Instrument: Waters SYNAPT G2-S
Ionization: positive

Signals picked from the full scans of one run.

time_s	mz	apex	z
928	447.261	2.1e2	-
928	288.212	3.8e2	-
928	274.171	2.2e2	-
929	324.198	4.0e2	-
929	325.205	3.0e2	-
929	625.351	2.7e2	-
929	125.106	2.3e2	-
929	343.217	2.7e2	-
930	447.251	3.2e2	-
930	491.274	2.6e2	-
930	170.126	3.7e2	-
930	425.230	3.4e2	-
930	310.201	2.2e2	-
931	599.340	2.6e2	-
931	581.332	2.8e2	-
931	559.297	2.7e2	-
931	140.000	2.7e2	-
931	324.201	2.5e2	-
931	309.204	2.4e2	-
931	59.060	2.1e2	-
931	205.661	3.0e2	-
931	170.128	2.6e2	-
931	492.270	2.3e2	-
932	308.228	2.2e2	-
932	512.269	2.2e2	-
932	158.994	2.9e2	-
932	171.147	2.8e2	-
932	330.202	2.3e2	-
932	364.732	4.4e2	-
932	226.176	2.7e2	-
932	701.345	2.4e2	-
932	446.156	2.3e2	-
932	301.672	3.0e2	-
933	98.974	3.8e2	-
933	648.365	2.0e2	-
933	139.121	2.8e2	-
933	514.306	2.2e2	-
933	59.060	2.8e2	-
933	447.265	2.6e2	-
933	744.170	2.2e2	-
934	402.726	3.1e2	2
934	446.162	2.2e2	-
934	582.329	2.1e2	-
935	308.227	3.0e2	-
935	425.233	2.1e2	-
935	599.329	2.1e2	-
936	515.290	3.4e2	-
936	332.209	2.1e2	-
936	447.261	2.4e2	-
936	448.246	2.3e2	-
936	291.133	3.2e2	-
936	325.206	2.8e2	-
937	589.261	3.0e2	-
937	117.136	2.4e2	-
937	365.219	2.6e2	-
937	343.218	3.5e2	-
937	364.727	2.5e2	-
938	402.725	3.8e2	-
938	274.175	2.5e2	-
938	324.200	2.9e2	-
938	158.993	3.0e2	-
938	332.212	2.7e2	-
939	512.269	4.1e2	-
941	351.222	2.5e2	-
941	205.660	2.2e2	-
941	301.673	3.6e2	-
941	343.723	2.2e2	-
941	173.078	2.8e2	-
941	403.226	2.9e2	-
941	512.271	2.7e2	-
941	553.189	2.3e2	-
942	205.104	3.8e2	-
942	402.723	2.8e2	-
942	514.306	2.4e2	-
942	515.287	2.2e2	-
942	427.225	3.1e2	-
942	139.121	2.2e2	-
942	310.204	3.0e2	-
942	244.637	2.1e2	-
943	402.727	4.2e2	-
943	364.732	3.2e2	-
943	479.268	2.5e2	-
943	448.248	2.2e2	-
943	284.330	2.1e2	-
944	205.661	2.5e2	-
944	373.732	2.3e2	-
944	514.298	3.6e2	-
944	279.167	2.5e2	-
944	447.260	2.8e2	-
944	171.146	2.8e2	-
944	301.669	2.5e2	-
945	324.199	2.1e2	-
945	548.236	2.9e2	-
945	332.211	2.6e2	-
945	332.208	2.5e2	-
946	301.673	3.1e2	-
946	353.242	2.4e2	-
946	279.169	2.2e2	-
946	365.219	3.6e2	-
947	515.289	2.5e2	-
947	548.239	2.7e2	-
947	308.228	3.2e2	-
947	309.209	3.1e2	-
948	581.326	4.4e2	-
948	447.263	3.4e2	-
948	447.235	2.2e2	-
948	309.205	3.7e2	-
948	343.219	3.4e2	2
948	332.209	2.4e2	-
948	491.269	3.7e2	-
948	403.229	2.7e2	-
948	343.215	2.1e2	-
949	514.284	4.3e2	-
949	365.228	2.6e2	-
950	301.671	4.2e2	-
950	279.167	3.7e2	-
950	364.730	3.3e2	-
950	276.047	2.2e2	-
950	309.207	2.5e2	-
950	365.723	2.2e2	-
950	236.197	3.2e2	-
950	365.220	2.6e2	-
951	589.259	2.7e2	-
951	515.297	2.2e2	-
951	353.237	2.5e2	-
951	581.319	2.5e2	-
951	364.722	2.3e2	-
951	559.297	2.1e2	-
951	205.659	3.1e2	-
951	582.330	2.2e2	-
951	447.267	2.7e2	-
951	553.194	2.6e2	-
952	513.293	3.4e2	-
952	325.206	3.0e2	-
952	309.203	2.6e2	-
952	512.270	2.1e2	-
952	332.210	2.4e2	-
954	170.126	3.6e2	-
955	589.264	2.5e2	-
955	548.230	3.5e2	-
955	581.322	2.6e2	1
955	403.227	2.8e2	-
955	365.219	3.1e2	-
956	350.237	2.2e2	-
956	129.100	2.6e2	-
956	279.170	2.3e2	-
957	291.132	4.3e2	-
957	351.222	2.5e2	-
957	514.289	3.8e2	-
957	581.321	3.0e2	-
957	332.211	3.1e2	-
958	403.232	2.7e2	-
958	365.723	2.5e2	-
958	140.000	2.1e2	-
958	626.343	2.1e2	-
959	309.206	2.5e2	-
959	447.265	2.4e2	-
959	351.226	2.1e2	-
959	581.326	4.3e2	-
959	364.725	2.8e2	-
959	325.209	2.1e2	-
960	548.238	3.5e2	-
960	545.327	2.5e2	-
960	139.121	2.1e2	-
960	403.227	2.9e2	-
960	171.146	2.2e2	-
960	59.060	2.5e2	-
961	353.239	2.4e2	-
961	170.126	3.9e2	-
961	291.133	3.7e2	-
961	546.326	2.3e2	-
961	448.245	2.1e2	-
961	365.221	3.7e2	-
961	158.994	2.6e2	-
962	332.211	2.6e2	-
962	589.264	3.6e2	-
962	139.121	3.3e2	-
962	308.226	2.2e2	-
962	158.011	2.4e2	-
962	432.200	2.2e2	-
962	365.231	2.6e2	-
963	284.326	2.6e2	-
963	581.320	2.8e2	-
963	351.221	2.5e2	-
963	309.205	4.1e2	-
963	446.265	3.3e2	-
964	403.225	2.2e2	-
964	491.274	4.2e2	-
964	291.130	3.1e2	-
964	484.273	2.5e2	-
964	111.090	3.9e2	-
964	330.199	2.4e2	-
965	324.199	2.2e2	-
965	514.285	4.0e2	-
965	301.671	4.0e2	-
965	205.661	2.5e2	-
965	514.304	2.1e2	-
967	309.206	3.2e2	-
968	365.224	2.4e2	-
968	515.291	2.2e2	-
968	365.220	3.3e2	-
968	448.244	2.1e2	-
969	402.729	2.8e2	-
969	325.206	2.3e2	-
970	205.659	2.1e2	-
970	447.258	2.0e2	-
970	425.234	3.2e2	-
970	309.205	2.5e2	-
971	279.088	2.1e2	-
971	308.700	2.6e2	-
971	514.288	2.8e2	1
971	325.204	2.6e2	-
971	291.132	3.1e2	-
972	308.227	2.3e2	-
973	425.233	2.7e2	-
973	273.056	2.1e2	-
973	111.090	4.1e2	-
973	491.264	2.2e2	-
974	514.289	2.5e2	-
974	176.125	2.5e2	-
974	140.000	2.5e2	-
974	548.238	2.1e2	-
974	351.223	2.2e2	-
975	411.730	2.4e2	-
975	353.237	2.5e2	-
976	545.325	2.2e2	-
976	425.232	2.0e2	-
976	364.726	3.0e2	-
976	492.269	2.3e2	-
976	446.261	4.3e2	-
977	171.146	2.5e2	-
977	176.124	2.2e2	-
978	343.222	3.7e2	-
978	365.234	3.2e2	-
980	402.723	2.8e2	-
980	343.218	4.1e2	-
980	325.209	3.4e2	-
980	448.248	2.1e2	-
981	373.730	2.2e2	-
981	364.726	2.8e2	-
981	291.132	3.0e2	-
982	386.741	2.6e2	-
982	308.227	2.2e2	-
982	343.214	3.5e2	-
982	425.234	2.8e2	-
982	325.206	2.5e2	-
982	403.227	2.2e2	-
983	546.311	2.1e2	-
983	513.304	3.6e2	-
983	404.225	2.1e2	-
983	364.731	2.2e2	-
983	545.332	2.1e2	-
983	446.264	4.2e2	1
983	581.329	3.6e2	-
984	170.127	3.7e2	-
984	513.299	3.1e2	-
984	98.975	4.0e2	-
985	343.220	2.8e2	-
985	313.180	2.2e2	-
985	205.660	2.0e2	-
985	365.730	2.7e2	-
985	324.200	2.5e2	-
986	394.296	3.3e2	-
986	171.146	2.3e2	-
986	129.101	3.6e2	-
986	376.237	2.1e2	-
986	364.727	4.0e2	-
987	403.231	3.6e2	-
987	176.123	2.1e2	-
987	365.220	4.1e2	-
987	139.999	2.6e2	-
987	308.229	2.1e2	-
987	545.325	2.3e2	-
987	309.201	2.5e2	-
988	402.724	3.7e2	-
988	513.296	3.5e2	-
988	492.275	2.3e2	-
989	343.219	4.3e2	-
989	514.294	2.1e2	-
989	158.011	2.3e2	-
989	332.211	2.8e2	-
989	364.728	2.7e2	-
989	353.241	2.1e2	-
990	284.327	3.6e2	-
990	324.199	2.2e2	-
990	325.208	2.2e2	-
990	308.703	3.9e2	2
990	365.227	2.7e2	-
990	301.671	2.2e2	-
991	146.087	2.4e2	-
991	514.305	2.0e2	-
991	205.160	4.3e2	-
991	324.204	2.1e2	2
991	581.329	2.2e2	-
992	365.222	3.6e2	-
992	343.219	4.3e2	-
992	758.178	4.1e2	-
993	514.283	2.0e2	-
993	158.994	4.3e2	-
993	329.246	2.2e2	-
994	332.211	2.3e2	-
994	514.292	2.9e2	-
994	332.208	2.6e2	-
994	176.124	2.4e2	-
995	581.323	2.2e2	1
995	398.248	2.1e2	-
995	291.133	3.4e2	-
995	446.262	3.5e2	-
996	343.215	3.3e2	-
996	447.264	2.1e2	-
996	365.728	2.3e2	-
996	158.995	2.8e2	-
996	171.109	2.7e2	-
996	759.190	2.1e2	-
996	59.060	2.0e2	-
997	514.284	2.5e2	-
997	364.729	3.8e2	-
997	171.146	2.6e2	-
997	259.113	2.2e2	-
998	581.327	2.2e2	-
998	425.232	2.2e2	-
998	758.177	2.4e2	-
998	285.330	2.1e2	-
999	491.270	3.9e2	-
999	343.219	3.2e2	-
999	437.245	2.4e2	-
1000	365.723	2.4e2	-
1000	581.323	2.5e2	-
1000	405.199	2.1e2	-
1000	402.726	4.3e2	2
1000	129.100	3.2e2	-
1000	309.203	2.4e2	-
1001	301.671	3.0e2	-
1001	365.232	3.1e2	-
1001	491.263	2.0e2	-
1001	365.224	3.1e2	-
1002	365.220	3.7e2	-
1003	158.994	3.8e2	-
1003	364.729	2.9e2	-
1003	308.228	2.5e2	-
1004	332.210	2.8e2	-
1004	301.671	3.0e2	-
1005	343.224	2.7e2	-
1005	365.721	2.4e2	-
1005	170.125	3.4e2	-
1005	365.223	2.9e2	-
1007	291.132	3.3e2	-
1007	447.248	3.7e2	-
1007	581.326	3.3e2	-
1007	140.000	2.5e2	-
1008	343.218	3.5e2	-
1008	139.121	2.4e2	-
1008	129.101	3.2e2	-
1009	365.220	4.2e2	2
1009	170.127	4.1e2	-
1009	171.147	2.6e2	-
1009	325.207	2.4e2	-
1010	175.624	3.8e2	-
1010	446.262	2.9e2	-
1010	309.206	2.1e2	-
1010	403.226	3.0e2	-
1010	387.242	2.1e2	-
1011	364.731	3.2e2	-
1011	158.994	3.1e2	-
1011	329.244	2.6e2	-
1011	425.231	2.2e2	-
1012	513.297	3.0e2	-
1012	365.230	4.2e2	-
1012	343.223	3.6e2	-
1012	446.262	2.6e2	-
1012	386.741	2.5e2	-
1013	308.700	3.1e2	-
1013	154.975	2.2e2	-
1014	513.302	3.2e2	-
1015	332.209	2.7e2	-
1015	448.252	2.2e2	-
1015	343.217	4.1e2	-
1015	279.166	2.4e2	-
1016	545.322	2.2e2	1
1016	364.730	2.6e2	-
1016	403.227	2.6e2	-
1016	158.995	3.5e2	-
1016	513.295	3.0e2	1
1016	514.286	2.6e2	-
1016	176.125	2.2e2	-
1016	425.236	2.1e2	-
1017	491.269	3.6e2	-
1017	239.689	2.1e2	-
1017	175.624	4.4e2	-
1017	446.260	3.4e2	-
1017	325.211	2.5e2	-
1018	448.246	2.2e2	-
1018	398.744	2.1e2	-
1018	291.133	3.5e2	-
1018	139.120	3.2e2	-
1018	387.240	2.5e2	-
1018	513.302	2.5e2	-
1020	331.712	2.9e2	-
1020	343.217	3.7e2	2
1020	279.089	2.4e2	-
